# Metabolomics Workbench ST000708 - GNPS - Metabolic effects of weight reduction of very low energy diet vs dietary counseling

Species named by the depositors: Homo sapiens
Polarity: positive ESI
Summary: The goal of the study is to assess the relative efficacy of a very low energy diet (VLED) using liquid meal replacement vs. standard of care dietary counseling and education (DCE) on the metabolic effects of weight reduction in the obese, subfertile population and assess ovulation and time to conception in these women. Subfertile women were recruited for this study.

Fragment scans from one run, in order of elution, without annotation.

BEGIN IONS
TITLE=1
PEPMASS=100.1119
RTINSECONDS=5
53.039 5
55.055 100
83.083 78
100.109 86
END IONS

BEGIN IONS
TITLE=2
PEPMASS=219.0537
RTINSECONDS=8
54.986 6
98.971 100
158.988 10
159.025 23
END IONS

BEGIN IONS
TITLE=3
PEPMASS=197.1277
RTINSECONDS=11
57.070 13
69.960 14
85.037 17
95.082 9
97.063 9
112.043 24
112.049 14
112.070 7
113.029 97
113.063 14
113.946 80
114.947 35
114.955 10
114.983 7
137.105 8
137.899 20
139.072 11
141.086 38
152.921 50
153.054 17
154.969 46
155.074 100
155.091 21
155.111 23
155.969 85
169.081 15
180.101 9
181.063 21
END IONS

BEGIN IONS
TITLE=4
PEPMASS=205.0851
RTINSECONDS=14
56.964 20
59.074 8
79.048 9
84.994 96
85.031 5
91.049 10
102.970 21
103.002 26
104.954 11
118.082 62
118.929 11
127.067 18
131.086 6
145.010 75
145.047 100
146.074 19
149.019 19
160.945 33
170.075 7
170.960 14
187.100 7
188.081 64
188.127 14
190.054 21
END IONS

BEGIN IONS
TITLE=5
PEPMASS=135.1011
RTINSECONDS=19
73.063 100
74.929 7
89.056 41
117.087 9
END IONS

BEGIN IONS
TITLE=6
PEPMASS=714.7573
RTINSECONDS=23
112.896 35
114.892 25
136.940 30
272.816 32
276.901 27
278.914 23
292.872 54
292.884 19
294.872 100
296.873 26
316.923 23
410.772 18
418.864 18
432.838 18
436.835 20
452.817 35
453.102 35
506.768 24
532.810 27
534.807 61
550.752 23
556.843 31
558.871 46
616.788 78
616.823 56
632.742 33
632.780 33
654.700 33
END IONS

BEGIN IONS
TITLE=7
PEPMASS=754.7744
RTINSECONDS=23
112.893 7
114.893 9
136.940 13
268.836 6
270.828 13
276.908 8
278.903 6
292.873 19
294.873 27
308.852 5
398.911 6
427.005 10
434.823 12
476.858 7
492.795 17
508.783 19
508.933 8
516.842 13
574.829 21
590.773 8
590.946 10
656.824 11
656.849 9
657.048 6
672.792 27
672.942 6
695.134 8
754.777 100
END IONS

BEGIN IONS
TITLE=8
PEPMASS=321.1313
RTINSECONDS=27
157.082 2
176.867 1
235.031 12
238.145 3
238.933 9
239.077 4
239.092 2
279.167 3
280.034 4
303.095 3
321.128 100
END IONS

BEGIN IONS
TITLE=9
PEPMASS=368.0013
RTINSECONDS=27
136.958 1
164.958 7
234.000 1
234.016 3
236.029 5
263.994 1
264.986 1
266.001 2
278.004 18
280.021 2
285.977 2
307.971 1
307.999 1
321.997 12
323.994 3
324.012 2
368.000 100
END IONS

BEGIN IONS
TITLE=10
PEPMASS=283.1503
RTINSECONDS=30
98.974 29
102.970 53
107.088 7
114.961 100
119.050 52
154.091 4
162.990 12
163.002 17
163.025 72
171.021 38
181.088 31
198.085 18
211.087 24
223.095 58
227.092 29
241.096 50
250.966 15
265.112 16
265.139 21
END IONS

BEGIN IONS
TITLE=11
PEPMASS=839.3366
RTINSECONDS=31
425.135 40
453.167 100
839.341 16
END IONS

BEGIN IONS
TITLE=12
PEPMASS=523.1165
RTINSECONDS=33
283.049 4
368.026 3
425.136 100
END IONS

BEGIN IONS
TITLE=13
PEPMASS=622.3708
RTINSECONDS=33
208.093 3
219.174 50
387.173 7
437.183 10
453.179 7
622.372 100
END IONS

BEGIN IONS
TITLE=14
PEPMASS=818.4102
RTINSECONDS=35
119.085 9
281.138 5
387.178 26
404.205 15
415.210 100
432.238 57
818.406 32
END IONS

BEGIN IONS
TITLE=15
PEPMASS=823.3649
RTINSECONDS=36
409.162 24
437.193 100
823.366 29
END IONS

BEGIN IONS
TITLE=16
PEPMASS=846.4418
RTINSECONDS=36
119.086 13
135.080 4
281.139 8
415.211 100
432.237 51
846.440 27
END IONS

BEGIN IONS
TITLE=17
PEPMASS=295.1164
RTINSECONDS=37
79.056 6
86.061 4
105.071 8
107.086 4
120.078 4
133.067 100
133.101 4
136.942 6
145.110 9
151.077 4
162.094 5
247.102 7
277.223 32
295.119 30
END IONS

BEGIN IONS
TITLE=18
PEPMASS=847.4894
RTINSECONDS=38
119.086 17
120.089 5
135.080 5
281.138 9
282.142 4
415.211 100
416.215 99
432.238 47
433.242 46
END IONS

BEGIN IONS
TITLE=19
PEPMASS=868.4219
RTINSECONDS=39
453.166 100
454.170 98
END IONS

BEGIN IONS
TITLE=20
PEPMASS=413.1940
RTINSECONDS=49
79.056 3
105.071 8
111.046 3
119.085 13
133.065 92
135.082 7
151.079 4
177.095 4
199.112 6
203.107 3
245.115 4
263.126 8
279.125 59
352.981 3
353.008 3
353.199 3
395.176 7
395.203 4
413.195 100
END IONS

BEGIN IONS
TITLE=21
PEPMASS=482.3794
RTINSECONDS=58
81.069 4
100.110 7
161.137 5
195.135 4
235.168 5
245.227 7
279.226 21
283.179 7
287.212 5
305.252 6
307.243 7
313.245 7
315.227 7
333.236 7
341.245 4
345.293 6
387.326 7
401.331 15
401.346 7
403.361 5
405.330 7
411.322 34
411.350 11
419.349 12
422.217 18
429.334 85
447.349 100
465.364 99
END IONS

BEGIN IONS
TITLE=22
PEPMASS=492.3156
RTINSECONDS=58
59.066 4
88.112 63
104.108 19
184.073 60
251.045 19
307.102 32
346.025 5
353.181 4
363.161 12
363.175 51
419.232 41
432.241 5
433.224 14
457.326 5
457.350 5
474.263 3
474.288 17
474.309 11
474.357 11
475.295 100
END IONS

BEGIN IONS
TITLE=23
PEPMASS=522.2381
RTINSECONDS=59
105.071 3
260.993 6
337.024 12
393.085 43
449.150 100
505.215 23
522.232 13
END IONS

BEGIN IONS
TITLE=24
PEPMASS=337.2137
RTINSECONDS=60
59.061 1
114.914 3
119.085 6
124.052 3
133.064 9
145.101 2
172.952 4
187.109 11
214.962 3
216.953 10
217.000 4
276.984 6
277.006 4
337.215 100
END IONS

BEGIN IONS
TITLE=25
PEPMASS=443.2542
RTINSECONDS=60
59.062 18
59.069 8
100.130 10
119.090 7
149.112 4
322.990 47
323.011 18
338.998 84
389.340 19
398.211 26
407.359 20
443.253 100
END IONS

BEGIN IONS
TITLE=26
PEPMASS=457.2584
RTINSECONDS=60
59.065 4
119.086 8
133.098 13
133.110 3
135.081 4
144.095 2
159.120 2
161.132 29
161.149 4
180.977 4
198.982 6
311.120 4
337.202 35
396.954 1
397.235 7
423.243 10
440.241 4
440.268 11
457.257 100
END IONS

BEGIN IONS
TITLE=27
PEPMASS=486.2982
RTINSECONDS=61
88.113 45
100.113 8
102.132 2
119.086 4
133.063 4
173.127 13
175.018 2
289.231 3
397.349 6
405.364 8
415.353 29
433.355 27
433.376 6
433.407 4
451.382 20
469.261 10
469.347 4
469.368 2
469.383 11
486.293 100
END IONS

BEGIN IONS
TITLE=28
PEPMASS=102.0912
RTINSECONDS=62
60.048 100
60.083 8
102.094 73
END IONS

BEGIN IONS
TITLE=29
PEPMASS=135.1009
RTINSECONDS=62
73.067 100
89.061 34
117.091 10
135.100 87
END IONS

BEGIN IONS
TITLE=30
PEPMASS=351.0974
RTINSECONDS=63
119.085 5
133.063 4
193.065 7
254.869 6
259.069 9
277.087 15
334.291 4
351.100 100
END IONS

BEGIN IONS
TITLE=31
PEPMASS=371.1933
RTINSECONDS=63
59.063 51
71.087 2
119.091 7
129.051 16
129.076 5
143.080 7
145.102 12
157.100 14
159.113 3
175.010 16
179.005 11
185.141 27
221.156 12
268.267 20
310.927 4
315.147 47
371.194 100
END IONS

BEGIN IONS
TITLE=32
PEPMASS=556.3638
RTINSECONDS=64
88.106 2
100.114 8
100.122 2
104.104 3
104.123 2
119.082 3
133.062 1
133.086 1
135.082 2
161.132 3
173.092 1
184.079 1
261.124 3
263.132 2
317.179 4
347.279 1
371.225 5
439.229 2
439.256 2
457.260 11
485.399 3
496.182 2
497.208 23
497.252 2
521.415 12
538.391 5
539.417 7
556.361 100
END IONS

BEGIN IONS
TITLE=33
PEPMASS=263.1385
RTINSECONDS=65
82.998 39
83.053 7
95.047 10
98.979 4
101.008 46
101.948 7
104.993 21
119.091 12
133.067 4
135.077 6
142.036 5
142.979 4
143.015 15
143.023 12
143.056 100
162.001 10
165.057 6
203.061 12
203.078 20
203.090 6
203.114 62
END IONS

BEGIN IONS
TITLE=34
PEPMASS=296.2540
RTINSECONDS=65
121.026 6
149.024 100
166.007 4
184.020 4
205.086 11
240.085 4
279.159 38
296.255 25
END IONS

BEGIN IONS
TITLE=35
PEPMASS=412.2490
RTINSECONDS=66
83.087 6
100.113 87
133.065 4
231.921 5
245.111 4
271.208 3
359.304 20
377.311 11
395.271 7
395.309 3
412.250 100
END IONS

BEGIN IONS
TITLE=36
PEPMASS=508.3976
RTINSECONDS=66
187.150 11
223.168 11
267.202 9
317.260 9
323.233 6
327.216 10
329.261 9
331.298 11
339.272 10
341.246 15
343.255 6
357.279 12
377.268 17
391.302 5
403.356 9
403.377 5
413.347 12
427.346 11
431.355 8
437.339 24
437.353 10
445.301 5
446.353 5
455.354 39
473.363 95
491.278 12
491.369 100
491.409 9
END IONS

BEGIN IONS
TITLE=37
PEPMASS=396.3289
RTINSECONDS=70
57.073 8
89.054 5
89.063 22
133.083 17
177.105 13
227.139 11
239.145 60
379.305 100
396.331 37
END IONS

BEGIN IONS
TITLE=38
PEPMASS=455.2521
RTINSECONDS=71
59.063 56
59.079 9
401.344 16
455.246 100
END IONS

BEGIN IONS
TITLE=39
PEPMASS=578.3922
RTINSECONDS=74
184.073 16
502.327 5
520.339 100
578.391 12
END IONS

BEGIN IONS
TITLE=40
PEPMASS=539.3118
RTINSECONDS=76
86.105 1
104.107 9
136.926 1
162.952 5
184.075 2
240.097 8
280.153 1
290.925 1
319.188 3
319.218 1
337.273 3
408.301 3
455.178 11
502.305 1
502.327 17
503.399 3
504.402 3
504.417 1
509.769 4
509.783 4
521.415 1
537.597 2
539.315 100
END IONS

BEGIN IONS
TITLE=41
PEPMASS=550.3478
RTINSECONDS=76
86.095 2
88.117 1
104.108 6
119.060 1
119.083 6
119.098 4
184.068 2
186.074 3
311.243 2
361.256 2
399.192 4
491.274 32
491.306 3
515.360 3
533.251 25
533.288 5
542.329 2
550.346 100
END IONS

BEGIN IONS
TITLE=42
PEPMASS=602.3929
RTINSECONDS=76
104.108 3
184.073 11
526.327 5
544.338 100
602.392 11
END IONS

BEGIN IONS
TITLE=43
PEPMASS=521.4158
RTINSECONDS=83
86.098 4
104.107 22
105.111 6
124.999 7
184.073 100
185.076 30
338.277 5
503.334 57
519.684 5
END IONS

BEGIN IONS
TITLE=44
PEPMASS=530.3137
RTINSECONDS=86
57.036 1
83.085 1
100.115 3
104.103 3
147.112 1
157.051 2
225.114 3
269.223 3
281.261 1
317.271 2
325.278 6
389.267 37
389.306 3
471.247 31
471.273 2
483.257 5
518.314 4
518.343 5
530.306 100
END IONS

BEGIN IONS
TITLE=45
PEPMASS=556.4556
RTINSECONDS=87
184.072 8
185.076 4
223.169 3
357.349 3
371.225 8
375.360 3
379.279 4
391.356 9
405.373 4
415.286 8
457.405 4
467.388 6
485.398 9
497.343 5
498.347 29
503.410 28
521.419 100
539.426 41
END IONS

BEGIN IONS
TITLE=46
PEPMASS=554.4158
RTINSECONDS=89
184.073 19
478.328 7
496.339 100
END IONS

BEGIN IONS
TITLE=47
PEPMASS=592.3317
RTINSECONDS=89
104.110 3
119.088 1
146.982 2
184.068 1
387.300 2
409.269 2
489.151 1
489.257 1
496.344 2
518.325 3
531.562 1
533.223 2
533.263 40
534.288 5
557.461 5
590.460 1
592.333 100
END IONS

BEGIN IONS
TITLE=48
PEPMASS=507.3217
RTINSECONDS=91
86.096 2
86.105 2
104.102 2
104.111 6
105.116 1
121.066 1
184.072 8
195.056 3
240.128 1
244.951 2
249.110 1
250.125 2
313.263 4
330.031 3
335.027 1
342.188 10
419.260 3
447.165 3
459.249 16
462.285 9
478.331 24
490.235 10
496.337 34
507.324 100
END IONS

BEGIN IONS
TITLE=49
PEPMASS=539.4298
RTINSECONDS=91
83.094 3
111.043 7
163.148 4
175.148 5
263.229 10
273.179 4
343.273 4
360.291 4
361.275 6
371.288 9
379.303 6
389.305 6
391.344 10
391.380 6
405.371 5
406.372 5
407.314 5
467.391 12
467.417 5
485.410 12
486.412 18
503.391 13
503.408 21
504.417 10
521.413 100
521.452 16
522.408 16
539.425 52
END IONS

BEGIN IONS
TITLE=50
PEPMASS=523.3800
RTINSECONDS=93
124.998 3
184.073 100
185.077 25
478.328 4
505.351 6
END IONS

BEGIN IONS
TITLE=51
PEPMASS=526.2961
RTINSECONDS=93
104.107 10
118.920 3
162.950 5
203.011 9
214.038 6
313.285 5
478.254 3
496.745 9
508.309 3
509.379 9
518.315 9
526.297 100
END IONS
